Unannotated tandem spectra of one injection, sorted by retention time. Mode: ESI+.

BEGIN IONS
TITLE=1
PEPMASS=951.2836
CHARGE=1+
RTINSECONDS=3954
933.7850 100
387.3755 80
841.0791 63
667.5353 52
565.5356 47
853.8395 46
573.5986 43
919.9370 34
838.8820 30
281.1048 28
556.4866 21
446.8156 20
608.2682 13
END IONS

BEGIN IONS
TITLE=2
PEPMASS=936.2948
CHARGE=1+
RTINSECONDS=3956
918.7283 100
653.4814 92
917.6536 53
429.0870 28
849.6234 26
876.3473 26
283.3549 25
890.7339 24
662.4531 23
895.0323 23
635.6659 20
684.2891 19
622.7972 19
920.2861 18
501.1004 17
628.8422 16
443.1697 15
639.2602 14
817.7061 14
637.0472 12
823.7207 12
655.5630 11
873.5895 11
549.2532 11
335.2621 10
901.0226 10
588.3916 10
304.1040 10
END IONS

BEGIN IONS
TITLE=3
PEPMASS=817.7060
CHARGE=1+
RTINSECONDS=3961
184.0379 100
185.0375 22
799.7789 22
798.8149 6
186.0308 5
END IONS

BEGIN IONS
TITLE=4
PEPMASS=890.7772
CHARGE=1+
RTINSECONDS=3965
591.5262 100
617.5548 85
589.5045 71
873.7734 66
577.5251 46
575.5461 46
603.6287 45
845.7374 42
831.5962 39
593.5457 21
619.6265 20
616.5480 19
590.5522 18
592.5063 14
563.5762 14
576.5616 14
855.7939 12
618.6196 10
872.7792 8
602.5955 8
565.5057 7
707.6755 6
827.8085 5
615.5331 5
601.5384 5
549.5521 5
604.6584 5
832.3197 4
END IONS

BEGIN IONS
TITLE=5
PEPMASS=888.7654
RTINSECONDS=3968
871.6935 100
615.4938 84
589.4956 76
591.4978 49
575.5399 33
601.5302 32
617.5242 18
603.5347 8
577.5814 7
853.7499 7
843.7932 5
587.4780 4
573.5201 4
END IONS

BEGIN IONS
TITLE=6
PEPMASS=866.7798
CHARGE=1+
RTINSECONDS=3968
184.0735 100
END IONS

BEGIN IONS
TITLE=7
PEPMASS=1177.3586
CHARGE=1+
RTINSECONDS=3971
237.0795 100
238.0802 33
239.0761 17
223.0637 6
311.0975 6
163.0608 5
149.0450 4
END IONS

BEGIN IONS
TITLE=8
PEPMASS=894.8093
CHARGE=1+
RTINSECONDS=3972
184.0736 100
637.4800 22
611.4656 17
319.2250 17
317.2092 16
638.4831 14
613.4807 13
575.5045 10
612.4692 9
577.5193 9
293.2091 8
614.4853 5
549.4888 5
639.4935 5
318.2130 4
END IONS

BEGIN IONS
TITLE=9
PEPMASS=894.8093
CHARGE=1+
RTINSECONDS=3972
577.5845 100
575.5845 99
549.5500 67
831.7854 42
551.5666 38
613.5339 8
639.5547 7
637.5447 7
593.5673 7
638.5668 6
611.5104 6
876.8784 6
603.6119 5
576.5586 5
612.5196 4
END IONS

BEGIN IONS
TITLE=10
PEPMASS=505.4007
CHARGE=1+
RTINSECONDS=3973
487.4137 100
283.0764 41
460.2497 34
281.1868 23
488.3757 19
416.8987 15
282.0369 13
496.7797 12
447.0830 12
469.5342 11
221.0589 10
343.0045 8
445.3603 8
459.3151 7
442.3469 7
489.0798 6
447.8338 6
431.3868 6
217.1706 5
461.3447 5
353.2957 5
477.2331 5
418.1164 5
211.2209 5
405.4137 5
123.0952 4
359.2210 4
333.3694 4
END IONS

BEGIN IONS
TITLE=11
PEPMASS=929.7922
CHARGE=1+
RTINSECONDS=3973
911.7487 100
869.6399 70
870.6146 32
631.5402 31
871.8911 22
603.6306 18
912.8853 17
630.4850 17
893.5618 14
810.8160 13
897.8788 13
647.6496 12
884.8130 11
602.6472 10
868.0448 10
645.5596 9
811.8418 9
629.8795 9
827.8750 9
855.8644 8
812.8739 8
810.0010 7
847.7305 7
599.5388 7
613.5554 7
785.9133 7
600.7308 6
628.6968 6
END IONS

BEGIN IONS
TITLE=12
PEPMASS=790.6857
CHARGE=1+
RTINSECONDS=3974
605.5636 100
183.9976 95
773.6896 91
601.5400 27
492.4317 25
493.4297 20
772.7400 20
649.5753 19
600.5947 14
491.4333 14
603.6268 8
747.5822 7
184.9819 7
755.7634 7
490.5001 7
494.4375 4
602.5961 4
575.5916 4
END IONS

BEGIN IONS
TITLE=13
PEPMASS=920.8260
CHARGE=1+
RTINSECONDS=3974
184.0734 100
638.4830 92
319.2245 55
640.5015 49
637.4793 41
320.2289 33
639.4951 26
317.2066 17
575.5046 10
321.2408 10
577.5191 10
601.5178 9
318.2114 7
230.1916 7
603.5294 7
109.1015 6
620.8057 6
803.9619 6
777.2321 6
594.4000 6
166.0134 6
358.2413 5
325.6630 5
521.1439 5
295.2409 5
END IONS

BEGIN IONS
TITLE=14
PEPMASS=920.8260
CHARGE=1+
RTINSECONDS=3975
920.8162 100
857.8220 95
575.5761 72
601.5948 67
577.5694 38
603.5353 32
902.8236 11
839.8932 9
619.5413 9
838.8331 8
638.5405 7
637.5234 5
835.8152 5
593.5664 4
875.7905 4
END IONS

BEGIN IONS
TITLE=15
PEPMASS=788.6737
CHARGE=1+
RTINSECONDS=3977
184.0736 100
185.0773 11
492.4139 10
491.4101 6
600.5084 5
95.0859 5
END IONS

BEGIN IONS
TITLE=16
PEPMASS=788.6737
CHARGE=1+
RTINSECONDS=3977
772.7003 100
184.0021 34
600.5464 33
492.4445 30
491.4487 21
602.5642 15
771.7948 13
599.5663 12
490.4357 11
754.6954 9
489.4330 8
494.4571 7
493.4501 6
601.5820 5
518.5087 5
185.0639 4
574.6310 4
648.6781 4
773.3065 4
END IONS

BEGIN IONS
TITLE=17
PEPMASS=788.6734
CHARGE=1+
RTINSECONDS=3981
771.7113 100
491.4585 52
599.5497 43
184.0453 41
489.4437 26
601.5747 25
493.4732 15
753.7014 11
517.4628 10
647.6739 8
573.5352 8
770.9152 8
571.5925 7
603.5448 6
547.4984 5
545.4995 5
772.3638 4
END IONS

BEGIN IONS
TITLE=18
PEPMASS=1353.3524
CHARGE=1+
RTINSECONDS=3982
371.0736 100
445.1306 90
355.0930 80
1335.2188 57
429.1131 53
341.0848 52
1353.3380 51
519.2714 42
356.1459 40
372.1080 38
415.1243 26
430.1920 24
446.1567 23
325.2100 22
520.3434 20
504.1366 19
890.2039 18
341.9952 12
281.2322 11
593.2012 11
878.0695 10
699.2678 10
1255.2510 10
1309.4961 9
916.8149 9
1320.7916 8
416.1042 8
769.3917 7
END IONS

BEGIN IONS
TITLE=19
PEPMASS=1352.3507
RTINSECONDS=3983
429.1129 100
445.1875 99
355.0286 97
340.9465 82
371.1186 62
503.0667 44
1334.0056 28
519.1476 23
280.8984 21
326.8993 21
324.9116 15
1294.6989 8
414.9981 7
1291.9421 7
372.7433 6
752.7400 6
1224.5177 6
700.7629 6
626.4245 6
837.8354 6
919.8678 5
1334.9751 5
1036.0098 5
990.4805 5
553.6334 5
1252.1472 5
861.9366 4
827.6781 4
END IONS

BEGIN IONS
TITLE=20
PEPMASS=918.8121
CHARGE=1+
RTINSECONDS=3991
873.8435 100
617.5630 78
591.5266 77
575.5449 64
619.5686 56
603.5896 33
616.5798 31
872.7266 27
855.9309 25
593.6364 24
900.7025 24
601.6073 21
590.5299 20
577.5719 11
621.5552 11
756.6757 11
618.7086 10
578.6410 10
637.5549 9
620.7034 9
859.6884 8
858.5968 7
901.8607 6
639.4951 6
579.6998 6
615.5342 6
576.5402 5
832.0020 5
END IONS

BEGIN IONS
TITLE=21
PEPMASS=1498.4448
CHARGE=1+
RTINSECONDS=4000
897.4380 100
879.5629 68
899.5754 39
1301.9994 26
875.3350 26
880.5428 17
924.5479 16
903.3075 14
855.5149 14
601.4926 13
873.4392 13
623.7195 13
1073.8151 12
1480.4343 9
625.4739 7
881.5001 6
599.6256 5
END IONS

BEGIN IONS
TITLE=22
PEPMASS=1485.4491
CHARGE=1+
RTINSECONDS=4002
1183.5760 100
1065.2382 75
1455.7524 70
1404.5807 64
1295.0247 46
341.1933 44
1425.5859 44
908.4332 29
END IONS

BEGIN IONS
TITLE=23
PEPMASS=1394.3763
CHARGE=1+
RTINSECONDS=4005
1335.1737 100
1349.3337 94
1115.3301 62
1179.2437 58
821.5725 46
1093.3317 45
555.3082 44
762.3490 44
1178.0118 41
765.7077 40
1207.1582 39
1339.2037 37
1376.2473 34
871.5814 33
1205.3269 32
498.2972 31
875.5024 26
839.7843 25
1377.1288 23
1336.9829 21
1293.2673 20
546.8319 20
715.8315 17
973.5847 13
1365.5916 11
END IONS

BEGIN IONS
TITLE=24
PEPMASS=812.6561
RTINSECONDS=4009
627.5837 100
753.5945 29
795.6831 16
183.9959 13
752.6537 9
467.3978 8
794.7925 8
671.7375 8
605.5651 4
628.4817 4
END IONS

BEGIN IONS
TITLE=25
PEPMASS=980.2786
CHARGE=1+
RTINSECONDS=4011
359.0292 100
299.0622 98
355.0703 92
221.0846 89
149.0451 84
281.0516 83
225.0431 66
341.0183 60
415.0374 44
239.0950 38
285.0102 35
429.0885 26
344.9771 20
167.0554 17
400.9843 12
418.9952 8
266.9992 8
475.0040 7
326.9655 7
295.1037 5
207.0328 5
147.0663 4
END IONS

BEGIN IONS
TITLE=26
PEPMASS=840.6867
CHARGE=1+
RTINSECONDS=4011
780.6777 100
823.7316 47
781.6652 37
795.6702 32
655.6144 28
196.9779 28
545.5024 14
599.6346 11
779.7505 10
597.5332 10
601.5558 8
543.5946 8
569.5170 6
777.6582 5
793.7064 5
END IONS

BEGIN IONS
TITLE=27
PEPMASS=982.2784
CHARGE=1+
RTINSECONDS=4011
149.0450 100
299.0620 73
359.0291 71
355.0698 68
221.0845 66
225.0430 53
281.0518 51
239.0948 40
341.0180 39
360.0299 33
285.0100 30
357.0682 29
300.0626 28
361.0267 28
415.0363 25
356.0714 25
301.0594 23
282.0517 20
222.0845 20
343.0176 18
167.0555 18
416.0362 17
344.9769 17
283.0482 16
417.0374 15
429.0890 15
223.0799 14
226.0435 13
END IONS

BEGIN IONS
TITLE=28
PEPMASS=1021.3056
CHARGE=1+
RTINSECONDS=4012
1002.9897 100
659.6650 77
660.6984 76
1003.9835 74
613.7087 55
656.8458 43
641.7845 41
631.5884 40
654.6361 29
658.7412 28
644.8773 27
963.9999 26
838.5176 25
986.0070 23
944.9412 23
682.7625 22
632.6283 18
921.4897 18
585.8981 18
988.9675 15
612.6697 15
615.6454 13
1005.4969 12
757.6040 12
771.2542 11
618.7983 11
936.0607 11
579.7498 11
END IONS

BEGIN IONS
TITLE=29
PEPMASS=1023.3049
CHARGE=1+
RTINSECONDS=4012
1005.0743 100
935.8921 48
923.7467 44
1005.9845 30
978.0868 30
934.0951 26
964.3062 25
979.0730 23
834.7767 23
365.1371 22
962.4423 22
981.5621 21
618.6533 21
658.7175 21
604.7955 18
392.0775 17
1012.9092 17
837.8318 15
643.8069 15
614.9299 15
852.0181 14
587.6620 14
961.1208 14
267.2565 14
888.5463 13
615.5594 13
833.0205 13
629.5780 13
END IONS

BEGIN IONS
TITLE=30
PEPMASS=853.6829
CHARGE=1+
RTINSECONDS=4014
184.0734 100
712.6295 17
690.6406 15
164.0088 14
185.0775 9
670.6188 6
162.9564 4
120.9658 4
146.9817 4
441.4154 4
425.1584 4
END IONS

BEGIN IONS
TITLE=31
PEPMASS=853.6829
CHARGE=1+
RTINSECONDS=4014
712.6570 100
794.5560 46
810.6376 18
835.7753 14
597.4663 8
184.0429 6
711.6757 6
836.7738 4
END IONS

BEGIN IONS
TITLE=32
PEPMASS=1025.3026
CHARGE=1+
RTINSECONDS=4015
1007.2417 100
965.1240 69
669.4559 65
907.9640 51
865.7373 47
995.5591 44
925.3655 41
1008.1903 41
595.7762 40
838.8075 40
771.7203 36
430.4739 36
982.1306 36
293.3150 35
909.9794 34
863.8181 30
355.1644 30
988.7278 29
741.3629 29
952.7065 29
797.8091 29
421.1992 27
672.5145 25
825.8336 25
415.1763 25
847.7865 24
445.3008 22
356.0710 20
END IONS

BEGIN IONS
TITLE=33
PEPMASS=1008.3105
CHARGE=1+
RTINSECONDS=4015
990.0813 100
990.9921 62
429.1037 44
503.1570 32
281.0181 22
966.7699 20
973.0714 20
341.1445 20
949.9636 18
948.0908 17
964.5143 17
931.9075 15
951.8323 15
833.0371 14
922.7310 14
618.6691 13
767.8910 12
768.5001 12
741.8014 12
576.6852 12
978.9919 12
963.1781 12
305.2576 12
893.9174 12
862.5983 11
950.5640 11
342.3837 11
389.4311 10
END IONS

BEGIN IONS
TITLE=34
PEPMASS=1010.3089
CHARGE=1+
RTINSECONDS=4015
992.0212 100
950.5720 49
993.2004 36
429.0977 33
863.7041 31
922.0967 25
848.5630 24
343.0889 22
721.3586 20
923.1910 19
879.8877 17
362.7239 17
603.5613 17
329.3807 14
355.0901 14
904.8884 13
283.2191 13
410.3475 13
948.0201 13
621.2909 12
964.0483 12
399.1230 12
417.1362 12
554.5652 11
281.0477 11
758.6770 11
869.0232 11
899.9210 11
END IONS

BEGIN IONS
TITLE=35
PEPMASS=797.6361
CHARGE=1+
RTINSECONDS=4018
197.0219 100
198.0304 39
779.7036 36
738.6692 34
765.6763 33
715.6140 23
600.5698 23
656.7418 19
766.7252 16
184.0280 16
647.5598 15
714.7004 15
764.6859 14
599.5907 13
601.6858 12
754.6301 11
578.4437 11
237.0423 11
614.7556 10
673.5646 9
199.1305 9
586.6194 9
587.6589 9
544.6566 8
612.6711 8
737.7471 8
701.6796 8
646.5717 7
END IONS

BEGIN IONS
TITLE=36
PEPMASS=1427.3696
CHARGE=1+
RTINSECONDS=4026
851.5422 100
1383.8381 16
577.5229 11
877.5479 7
1149.0807 7
1189.9886 5
833.4871 5
END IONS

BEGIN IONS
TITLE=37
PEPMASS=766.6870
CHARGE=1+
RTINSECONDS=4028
577.5400 100
467.4440 74
493.4457 70
468.4526 66
492.4433 61
466.4515 56
576.5938 56
469.4328 51
749.7180 50
495.4721 47
549.5171 40
494.4688 38
521.4650 36
605.6415 34
520.4598 26
465.4330 25
548.5296 22
491.4788 18
523.5984 15
604.5997 12
575.5671 11
519.4941 10
522.5157 10
625.5757 9
551.5669 6
547.5837 6
263.2100 5
731.6880 4
END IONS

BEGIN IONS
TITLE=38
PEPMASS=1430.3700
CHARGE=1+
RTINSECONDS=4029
1412.3669 100
852.6943 79
1402.3960 62
579.5296 48
853.7198 46
615.3525 36
1247.9047 27
1372.6344 24
653.7838 16
804.5953 12
1146.1885 11
END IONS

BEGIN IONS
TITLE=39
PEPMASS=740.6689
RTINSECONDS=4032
607.6177 100
439.4386 69
438.4272 58
440.4344 44
579.6229 38
441.4459 37
606.6567 35
467.4445 27
466.4687 27
723.7324 26
437.4522 22
578.5967 17
465.4695 8
605.5917 7
551.6417 5
END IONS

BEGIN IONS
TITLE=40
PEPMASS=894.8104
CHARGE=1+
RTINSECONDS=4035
184.0734 100
319.2250 9
613.4808 9
639.4945 8
577.5189 5
95.0857 5
599.4956 5
598.4919 4
END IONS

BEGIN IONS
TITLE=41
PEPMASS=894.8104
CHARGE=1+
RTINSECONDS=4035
577.5386 100
877.7745 68
894.8206 60
621.5497 46
613.4791 35
579.5372 31
620.6466 30
639.5503 27
578.5134 22
595.5299 20
593.6207 17
597.5559 15
594.5125 14
599.5461 13
859.6649 11
876.8026 11
603.6434 10
612.5173 9
598.5502 9
619.5380 9
549.5706 8
596.5370 7
551.5262 7
575.5994 7
611.5455 7
592.5170 7
615.5349 7
319.2738 7
END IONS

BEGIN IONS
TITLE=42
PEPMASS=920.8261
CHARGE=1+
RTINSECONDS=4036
920.8132 100
619.5681 71
603.5654 53
577.5571 46
593.5323 35
857.8418 27
605.6644 25
621.6464 23
639.5823 21
835.8013 19
902.8065 17
618.6501 17
575.5786 15
838.7949 13
592.5776 12
903.8856 12
875.9288 11
579.6962 10
578.5411 8
573.5809 8
319.3571 8
638.5575 8
591.6110 7
641.6831 7
647.5964 7
620.6045 6
604.7734 6
601.7229 5
END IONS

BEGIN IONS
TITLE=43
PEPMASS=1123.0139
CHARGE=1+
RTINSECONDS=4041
1105.0853 100
1106.0928 43
1064.1140 27
1104.1266 20
1063.1541 12
1061.1111 12
1035.2003 12
1023.8124 12
1062.4850 12
983.3326 11
575.5269 11
898.8221 11
1037.8950 9
990.6631 9
374.3262 9
771.5717 8
1087.1367 8
545.4191 8
1034.1202 7
717.6202 7
1045.7598 6
838.7408 6
533.0958 6
712.4716 6
809.8990 6
906.8993 6
733.3300 6
1006.4645 6
END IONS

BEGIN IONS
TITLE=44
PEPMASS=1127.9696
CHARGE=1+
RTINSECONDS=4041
1109.9626 100
1127.9836 77
1068.0865 44
1082.6743 28
1069.5450 25
429.1485 24
1054.1190 21
1111.0959 19
1092.1638 17
911.9252 16
886.0919 16
577.3042 13
843.6453 12
1065.1604 12
1098.7051 12
503.0923 12
781.5049 12
266.9385 11
764.0856 11
355.1926 11
926.2196 10
725.7921 10
955.8254 10
868.0198 9
340.9476 9
688.2810 9
908.1345 9
929.1167 9
END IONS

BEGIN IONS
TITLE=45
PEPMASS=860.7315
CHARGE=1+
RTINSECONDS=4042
575.5647 100
603.6284 27
843.7933 26
601.6071 22
604.5984 18
578.6047 15
825.8041 13
577.5895 8
587.4898 7
842.8859 7
576.5062 5
END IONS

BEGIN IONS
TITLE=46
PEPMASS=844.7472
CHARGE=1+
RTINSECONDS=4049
184.0735 100
185.0772 11
END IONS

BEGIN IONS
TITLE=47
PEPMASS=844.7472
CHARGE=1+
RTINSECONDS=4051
827.7656 100
601.5397 22
547.4871 19
546.5045 18
826.8783 15
703.7201 14
600.5538 13
603.5453 9
183.9985 8
809.7417 7
573.4967 7
545.5602 7
602.5377 6
659.7041 5
826.1279 5
549.5250 5
572.4788 5
548.5448 4
END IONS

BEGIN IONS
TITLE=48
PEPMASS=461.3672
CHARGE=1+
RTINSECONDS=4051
149.0235 100
255.1208 5
END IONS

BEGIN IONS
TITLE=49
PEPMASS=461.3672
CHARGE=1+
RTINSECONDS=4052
289.0705 100
303.0737 77
141.0485 56
155.0848 41
307.1332 38
321.1481 30
99.0897 27
443.3230 15
148.9618 11
113.0585 6
83.1116 5
END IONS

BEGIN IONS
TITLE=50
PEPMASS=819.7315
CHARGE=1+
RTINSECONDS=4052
184.0735 100
185.0772 24
186.0779 12
END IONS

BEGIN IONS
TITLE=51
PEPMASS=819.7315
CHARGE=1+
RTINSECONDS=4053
802.7560 100
183.9829 31
801.7800 24
521.4960 20
522.4952 19
602.5687 16
601.5756 15
520.4937 14
547.4915 12
574.5179 10
548.5687 9
784.7434 9
523.4803 9
184.9906 8
576.5140 8
575.4955 8
573.4934 7
600.5591 7
546.5200 6
519.4840 6
800.9136 5
524.4907 4
563.5540 4
185.9611 4
END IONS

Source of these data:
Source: Mus musculus
Instrument: LTQ Orbitrap Velos Pro
Sample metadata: method: lipidomics LC-MS/MS positive mode, LTQ Orbitrap Velos Pro; time: 2 days; material: lung
Project: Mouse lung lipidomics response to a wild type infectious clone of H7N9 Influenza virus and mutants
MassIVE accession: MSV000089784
